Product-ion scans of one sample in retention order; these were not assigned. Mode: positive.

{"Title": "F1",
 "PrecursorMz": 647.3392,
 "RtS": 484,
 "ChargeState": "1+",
 "mz_array": [80.9800, 102.0930, 103.0020, 129.0630, 159.0360, 202.1100, 216.1680, 216.9170, 228.1651, 242.8200, 298.1771, 385.1750, 433.2300, 433.7500, 467.1610, 473.2580, 515.3961, 521.2471, 611.3771],
 "intensity_array": [9, 7, 5, 4, 9, 16, 100, 6, 5, 5, 4, 8, 51, 7, 7, 6, 6, 4, 5]}

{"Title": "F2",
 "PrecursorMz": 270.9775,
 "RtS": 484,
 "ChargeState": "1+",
 "mz_array": [80.9641, 82.9160, 88.0330, 90.9301, 104.9361, 116.9250, 123.1100, 130.0580, 134.9671, 145.0401, 171.2101, 197.1270, 203.0101, 211.0960, 213.0540, 220.9950, 229.0410, 242.8280],
 "intensity_array": [18, 10, 8, 4, 49, 6, 7, 5, 100, 11, 4, 5, 10, 4, 7, 4, 5, 8]}

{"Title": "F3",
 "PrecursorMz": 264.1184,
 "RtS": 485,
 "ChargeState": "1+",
 "mz_array": [204.0430, 206.0511, 220.1370, 222.1190],
 "intensity_array": [46, 7, 5, 100]}

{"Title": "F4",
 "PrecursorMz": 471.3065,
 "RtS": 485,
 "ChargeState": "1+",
 "mz_array": [62.0050, 80.9721, 102.1021, 123.0981, 128.0720, 164.8900, 184.1231, 202.0511, 209.0361, 217.1190, 218.9961, 282.9441, 284.1601, 302.0461, 314.2191, 324.2100, 331.1650, 342.9771, 371.2420, 411.2151, 413.0730, 424.2470],
 "intensity_array": [4, 6, 100, 27, 6, 16, 11, 11, 4, 6, 4, 5, 5, 10, 5, 9, 18, 4, 48, 4, 5, 8]}

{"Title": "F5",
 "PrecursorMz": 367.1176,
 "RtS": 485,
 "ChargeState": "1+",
 "mz_array": [58.9810, 80.9731, 82.9211, 84.9270, 90.9601, 104.9731, 134.9450, 158.9460, 162.8960, 187.0780, 191.0190, 202.9521, 226.0510, 230.9601, 240.9290, 243.9060, 245.0410, 248.9670, 250.9281, 258.9040, 270.8970, 289.0190, 298.8421, 306.9930, 309.0400],
 "intensity_array": [7, 18, 5, 14, 10, 23, 13, 4, 8, 8, 14, 11, 48, 15, 11, 100, 4, 20, 7, 4, 9, 4, 7, 9, 9]}

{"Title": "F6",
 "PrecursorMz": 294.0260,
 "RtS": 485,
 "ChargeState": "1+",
 "mz_array": [58.0220, 58.9591, 80.9750, 82.9751, 84.0850, 91.0650, 100.9370, 102.0131, 103.0021, 119.9611, 123.1500, 124.1370, 142.9411, 144.9250, 152.8240, 157.0780, 158.1601, 161.0870, 162.9340, 164.0340, 170.8960, 176.0440, 193.7660, 202.1181, 203.0231, 203.9101, 216.1211, 217.8960, 221.1460, 226.0901, 228.2010, 232.0470, 236.0080, 238.0650, 251.9420, 276.0121],
 "intensity_array": [9, 15, 47, 21, 10, 8, 18, 62, 18, 25, 41, 17, 10, 18, 8, 15, 8, 12, 14, 100, 9, 53, 27, 57, 15, 8, 12, 23, 11, 48, 10, 8, 13, 13, 10, 10]}

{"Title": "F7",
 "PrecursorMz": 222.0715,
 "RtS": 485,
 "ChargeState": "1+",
 "mz_array": [58.0400, 73.0151, 91.0591, 95.0100, 105.0851, 123.1560, 142.9810, 164.0010, 202.9960],
 "intensity_array": [4, 73, 100, 16, 5, 4, 5, 6, 5]}

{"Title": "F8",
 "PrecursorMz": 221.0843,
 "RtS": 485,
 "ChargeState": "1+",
 "mz_array": [56.9370, 73.0320, 75.0090, 80.9771, 91.0431, 93.0210, 95.0460, 97.0510, 98.9670, 105.0191, 107.0080, 109.0190, 135.1101, 148.9360, 163.0140, 167.0101, 177.0141, 187.1950, 205.0611, 209.0160],
 "intensity_array": [7, 31, 13, 6, 34, 17, 9, 5, 5, 4, 5, 6, 6, 100, 8, 5, 11, 4, 48, 9]}

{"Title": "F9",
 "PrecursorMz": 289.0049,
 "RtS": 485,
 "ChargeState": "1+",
 "mz_array": [64.9161, 81.0061, 87.9940, 90.9781, 98.9451, 105.0210, 148.0271, 162.9880, 166.0300, 168.8990, 188.9420, 220.8271, 229.0611, 230.9390, 271.0780],
 "intensity_array": [7, 14, 7, 94, 8, 9, 100, 5, 61, 13, 4, 15, 6, 8, 5]}

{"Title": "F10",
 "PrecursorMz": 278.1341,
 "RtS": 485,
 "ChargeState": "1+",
 "mz_array": [56.9310, 57.9341, 59.9920, 81.0120, 84.0880, 95.0690, 100.1330, 115.1210, 123.1010, 126.0650, 140.1330, 141.9830, 144.9621, 148.9380, 149.9390, 158.9931, 159.9391, 161.9890, 163.0191, 163.9340, 171.0530, 175.9730, 202.1760, 204.0571, 206.0340, 210.0600, 216.2101, 220.0270, 222.0670, 228.1140, 236.0450, 242.0790, 258.1240],
 "intensity_array": [6, 22, 7, 17, 6, 5, 6, 8, 18, 4, 5, 6, 5, 4, 5, 8, 6, 14, 4, 6, 8, 7, 18, 91, 33, 5, 6, 9, 100, 4, 6, 4, 8]}

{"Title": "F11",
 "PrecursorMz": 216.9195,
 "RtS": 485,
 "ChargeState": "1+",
 "mz_array": [54.9751, 76.8920, 80.9451, 83.0080, 83.9921, 85.0030, 91.0020, 91.9690, 100.0731, 101.0231, 102.0580, 111.0780, 112.0850, 118.0900, 123.1550, 129.0730, 129.9470, 147.0651, 155.0190, 156.0240, 160.0180, 174.0630, 200.1500],
 "intensity_array": [7, 9, 23, 9, 9, 10, 4, 6, 100, 8, 5, 8, 6, 5, 4, 17, 14, 5, 9, 32, 8, 19, 6]}

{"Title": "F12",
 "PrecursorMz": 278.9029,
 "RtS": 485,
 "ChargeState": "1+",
 "mz_array": [56.9611, 60.9580, 80.8740, 82.9120, 90.9380, 142.9560, 148.9980, 220.9630],
 "intensity_array": [13, 14, 45, 11, 11, 5, 100, 17]}

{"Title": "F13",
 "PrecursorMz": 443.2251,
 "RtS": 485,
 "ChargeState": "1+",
 "mz_array": [74.0780, 80.9290, 82.8790, 90.9690, 123.0130, 133.0260, 135.0220, 142.9000, 148.9611, 156.0250, 158.8470, 163.0690, 167.0061, 170.9130, 181.1640, 184.2051, 190.9760, 209.0580, 216.0280, 221.1390, 237.1800, 239.0331, 249.1221, 255.0851, 285.0691, 289.0690, 299.0710, 307.0140, 311.0250, 336.1050, 343.1170, 355.2240, 369.1620, 374.9690, 385.0790, 396.1450],
 "intensity_array": [14, 19, 16, 24, 27, 19, 10, 15, 34, 10, 8, 13, 27, 18, 9, 9, 28, 9, 13, 75, 11, 100, 49, 12, 19, 10, 20, 17, 10, 9, 13, 14, 9, 8, 16, 11]}

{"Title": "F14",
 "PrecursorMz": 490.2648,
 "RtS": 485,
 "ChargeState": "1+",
 "mz_array": [73.9981, 80.9600, 82.9040, 84.0350, 90.8690, 99.0560, 102.0731, 123.1100, 133.0541, 140.0120, 145.1111, 159.9960, 165.0101, 184.0741, 188.9971, 196.7850, 202.1781, 205.9840, 246.1160, 252.1640, 256.9081, 272.1100, 321.1230, 328.1300, 349.2191, 353.9510, 370.3760, 390.2280, 398.1400, 402.1110, 419.8900, 422.1250, 431.0660, 431.4250, 431.9880, 473.1140],
 "intensity_array": [6, 14, 8, 9, 8, 16, 95, 41, 8, 6, 7, 12, 8, 6, 14, 8, 13, 8, 100, 6, 17, 8, 9, 7, 7, 8, 7, 31, 7, 6, 18, 9, 8, 7, 11, 10]}

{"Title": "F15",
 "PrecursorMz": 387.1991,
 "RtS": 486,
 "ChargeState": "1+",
 "mz_array": [73.0551, 80.9591, 91.0360, 102.0511, 123.0310, 135.0150, 143.0260, 149.0410, 166.9381, 168.9431, 182.9210, 188.9740, 191.1020, 193.1281, 221.0410, 222.0350, 223.0750, 225.1190, 226.0770, 227.0580, 228.9091, 239.0750, 241.0250, 245.9880, 250.9760, 255.1570, 265.1120, 266.9081, 269.0230, 271.0450, 282.9610, 288.8370, 297.0690, 301.0030, 328.9090, 387.1990],
 "intensity_array": [12, 42, 15, 20, 27, 66, 19, 20, 13, 10, 18, 9, 33, 14, 18, 8, 26, 38, 13, 57, 9, 19, 25, 11, 19, 24, 11, 12, 9, 17, 8, 11, 14, 19, 14, 100]}

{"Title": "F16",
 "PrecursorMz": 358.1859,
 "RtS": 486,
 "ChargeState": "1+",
 "mz_array": [81.0061, 99.0451, 102.0401, 123.0691, 144.0940, 218.0730, 225.0800, 258.1400, 269.1371],
 "intensity_array": [7, 100, 13, 14, 12, 7, 4, 27, 13]}

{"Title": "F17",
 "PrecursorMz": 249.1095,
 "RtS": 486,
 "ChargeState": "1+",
 "mz_array": [56.9961, 59.0420, 63.0281, 65.0460, 80.9520, 83.0241, 95.0480, 97.0071, 106.0751, 107.1270, 109.1210, 110.9980, 118.1050, 119.0441, 121.0290, 123.0741, 132.9580, 137.0120, 147.0471, 149.1610, 158.9100, 159.9931, 161.0750, 163.0710, 164.9840, 173.0020, 175.1390, 189.0580, 191.0231, 193.1650, 203.1611, 205.0370, 206.8870, 220.8450, 221.1781, 231.1830],
 "intensity_array": [37, 12, 9, 27, 36, 17, 9, 10, 11, 19, 12, 11, 47, 18, 19, 19, 20, 18, 16, 7, 7, 9, 66, 9, 8, 11, 9, 35, 100, 57, 12, 8, 12, 22, 17, 27]}

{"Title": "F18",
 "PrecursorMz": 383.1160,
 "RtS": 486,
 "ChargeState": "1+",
 "mz_array": [80.8751, 82.9571, 126.0220, 134.9320, 188.9640, 203.0621, 216.1270, 241.9480, 246.9620, 256.8700, 266.9690, 314.9930, 322.9890, 325.0720, 342.9150, 364.9670, 383.1120],
 "intensity_array": [10, 6, 5, 11, 8, 100, 7, 18, 9, 5, 8, 7, 6, 7, 5, 5, 32]}

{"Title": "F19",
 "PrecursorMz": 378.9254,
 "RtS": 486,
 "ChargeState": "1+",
 "mz_array": [64.9501, 80.8960, 82.9200, 84.0680, 90.9330, 106.9000, 123.0670, 134.9500, 143.0570, 144.9150, 158.9610, 174.9300, 185.0070, 191.0500, 193.1230, 198.8371, 202.1001, 202.9850, 216.1050, 230.9741, 243.0150, 250.1381, 251.1930, 253.0260, 258.8960, 260.2090, 260.9040, 263.0540, 272.0611, 282.8180, 291.1251, 298.1010, 310.7550, 318.8560, 321.0650, 361.1110],
 "intensity_array": [6, 100, 46, 6, 9, 13, 19, 33, 29, 8, 13, 25, 11, 8, 8, 15, 23, 17, 20, 10, 18, 17, 6, 6, 5, 9, 8, 7, 6, 6, 7, 6, 17, 9, 24, 6]}

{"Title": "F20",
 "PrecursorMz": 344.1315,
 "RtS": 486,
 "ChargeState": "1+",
 "mz_array": [80.9690, 86.1111, 87.0420, 88.9940, 102.0740, 123.0750, 130.0450, 144.0461, 159.0020, 164.1250, 202.0690, 203.0201, 215.9830, 220.9480, 225.9371, 327.0400],
 "intensity_array": [14, 13, 5, 5, 5, 24, 4, 23, 4, 13, 6, 100, 5, 4, 11, 5]}

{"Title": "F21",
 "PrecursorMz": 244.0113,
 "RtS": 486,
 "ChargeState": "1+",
 "mz_array": [54.9891, 56.9791, 57.9450, 61.9510, 69.0751, 73.0370, 81.0620, 82.0430, 83.0561, 84.0290, 84.9861, 87.0490, 91.0081, 101.0790, 102.0991, 103.0620, 104.1210, 107.9320, 111.9641, 115.0110, 123.1551, 124.0340, 130.0610, 142.9930, 144.0750, 145.0601, 157.9460, 159.9370, 164.0320, 170.1071, 188.0780, 193.1400, 202.0571, 203.0370, 216.0760, 226.0661],
 "intensity_array": [72, 21, 9, 13, 16, 23, 14, 7, 99, 8, 100, 36, 9, 10, 76, 31, 40, 13, 15, 8, 29, 17, 8, 11, 94, 9, 8, 30, 51, 12, 13, 8, 20, 10, 15, 33]}

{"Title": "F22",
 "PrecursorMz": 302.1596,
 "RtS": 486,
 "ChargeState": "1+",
 "mz_array": [57.9640, 62.0140, 81.0380, 99.0760, 102.0340, 123.1360, 128.0500, 145.0170, 161.9901, 176.0190, 202.0811],
 "intensity_array": [11, 6, 9, 16, 100, 38, 5, 6, 9, 11, 23]}

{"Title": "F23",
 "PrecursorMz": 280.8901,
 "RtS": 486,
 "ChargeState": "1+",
 "mz_array": [56.9300, 73.0600, 80.9591, 82.9540, 90.9630, 96.8830, 105.0321, 115.0421, 117.1020, 123.0950, 133.0571, 144.9171, 149.0670, 149.9710, 150.9851, 161.0231, 162.9680, 163.8150, 164.1730, 165.0370, 174.7851, 175.1410, 207.0941, 209.0791, 213.0370, 220.9870, 223.0140, 224.8830, 234.8290, 235.1670, 239.1801, 244.8080, 252.9440, 262.8950, 265.0000, 267.0210],
 "intensity_array": [9, 26, 48, 100, 67, 9, 22, 11, 41, 13, 13, 63, 10, 11, 8, 9, 32, 15, 10, 31, 10, 11, 7, 7, 21, 40, 70, 14, 10, 7, 7, 19, 10, 10, 27, 50]}

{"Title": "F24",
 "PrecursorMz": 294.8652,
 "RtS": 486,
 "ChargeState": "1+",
 "mz_array": [56.9540, 73.0551, 81.0300, 90.9950, 102.1040, 123.0990, 143.0730, 145.0421, 158.9081, 202.0831, 216.1241, 224.9910, 227.0331],
 "intensity_array": [5, 20, 11, 100, 10, 14, 10, 5, 27, 11, 8, 90, 17]}

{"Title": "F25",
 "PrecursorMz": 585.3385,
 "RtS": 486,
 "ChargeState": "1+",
 "mz_array": [80.9851, 84.0930, 102.0380, 123.1070, 128.0861, 140.0460, 159.0041, 166.1351, 184.1310, 202.0681, 216.1320, 227.9880, 255.0120, 283.7791, 284.2060, 285.1711, 302.1390, 322.9920, 324.2870, 328.1221, 331.1320, 341.4111, 371.1451, 385.2630, 402.0340, 402.3640, 416.0301, 423.2731, 445.3880, 449.4790, 453.3640, 467.2390, 469.1170, 485.3481, 517.1260],
 "intensity_array": [11, 13, 73, 45, 5, 7, 7, 20, 53, 73, 100, 4, 11, 7, 83, 6, 23, 6, 9, 9, 6, 6, 65, 49, 6, 5, 5, 5, 4, 8, 4, 13, 7, 36, 9]}

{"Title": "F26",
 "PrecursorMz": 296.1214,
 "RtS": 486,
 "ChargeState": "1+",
 "mz_array": [59.0291, 73.0091, 74.0210, 87.0021, 90.9990, 92.0390, 159.9700, 209.9780, 216.2120, 225.0730, 226.0441, 227.0370, 227.8120, 228.1640, 253.0700],
 "intensity_array": [4, 23, 9, 6, 40, 19, 12, 7, 6, 46, 100, 13, 10, 5, 18]}

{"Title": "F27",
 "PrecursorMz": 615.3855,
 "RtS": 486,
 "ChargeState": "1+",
 "mz_array": [81.0100, 102.1110, 123.1240, 138.0550, 141.9570, 145.0660, 156.1560, 158.0880, 158.8620, 171.1351, 184.1731, 200.1640, 202.1471, 216.0990, 243.9531, 245.7690, 246.2080, 261.0101, 284.0510, 298.2010, 306.1021, 314.1550, 371.1660, 383.6530, 400.2411, 401.2450, 433.4320, 434.0570, 475.2461, 499.1951, 515.3710, 547.2420, 553.6720, 555.1801, 570.1161, 597.3071],
 "intensity_array": [19, 36, 34, 17, 8, 10, 12, 9, 13, 7, 11, 22, 15, 96, 15, 12, 19, 13, 10, 18, 11, 13, 55, 12, 9, 100, 9, 8, 11, 9, 26, 9, 9, 8, 14, 7]}

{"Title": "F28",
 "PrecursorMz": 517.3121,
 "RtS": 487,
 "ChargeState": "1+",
 "mz_array": [73.0110, 81.0260, 84.0600, 102.1350, 123.0360, 132.9901, 158.0591, 162.9670, 195.2141, 209.2221, 216.1040, 221.0410, 225.0370, 237.2950, 239.0420, 240.9191, 255.1140, 256.8610, 257.2470, 268.9101, 301.1650, 301.9831, 302.3510, 313.2131, 330.8741, 380.9780, 384.2581, 385.1901, 417.2820, 429.0170, 449.3751, 457.1161, 459.1510, 470.4250, 481.3000, 499.0180],
 "intensity_array": [11, 9, 9, 100, 50, 8, 9, 9, 15, 12, 14, 27, 45, 12, 40, 9, 33, 14, 22, 10, 10, 11, 14, 12, 9, 15, 16, 14, 16, 10, 65, 10, 16, 22, 9, 15]}

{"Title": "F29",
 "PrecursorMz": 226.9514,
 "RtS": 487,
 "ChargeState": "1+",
 "mz_array": [54.9630, 69.0220, 80.9830, 83.0230, 88.0751, 90.9350, 95.0690, 100.0891, 105.0150, 108.0301, 114.0861, 115.0360, 151.0020, 161.0170],
 "intensity_array": [9, 15, 8, 7, 12, 8, 4, 100, 7, 6, 11, 9, 7, 4]}

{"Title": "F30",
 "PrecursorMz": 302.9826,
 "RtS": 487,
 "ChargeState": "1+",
 "mz_array": [58.0030, 64.9201, 80.9510, 83.0060, 84.9630, 90.9970, 98.9270, 100.0300, 102.1001, 103.0480, 105.0061, 121.1140, 123.1470, 124.1090, 129.0340, 162.0181, 162.9751, 166.9490, 168.9590, 175.1141, 176.9951, 184.9010, 186.8230, 190.9210, 197.0361, 202.1040, 203.0410, 206.9910, 216.8851, 234.7970, 235.1380, 243.0700, 244.9560, 260.9051, 262.8590, 285.1741],
 "intensity_array": [8, 10, 21, 9, 6, 28, 21, 9, 47, 28, 7, 5, 17, 18, 6, 5, 9, 29, 7, 7, 16, 18, 7, 6, 9, 12, 19, 12, 5, 6, 6, 18, 100, 6, 7, 10]}

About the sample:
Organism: Homo sapiens
Mass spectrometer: Orbitrap Eclipse
Study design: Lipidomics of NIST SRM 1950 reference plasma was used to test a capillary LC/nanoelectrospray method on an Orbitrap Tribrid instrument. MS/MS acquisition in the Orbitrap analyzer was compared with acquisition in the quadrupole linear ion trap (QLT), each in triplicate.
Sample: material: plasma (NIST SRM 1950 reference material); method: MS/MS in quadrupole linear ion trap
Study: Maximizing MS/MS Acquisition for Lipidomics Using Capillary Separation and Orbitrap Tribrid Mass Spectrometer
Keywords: lipidomics, nanoLC, tribrid instrument
Accession: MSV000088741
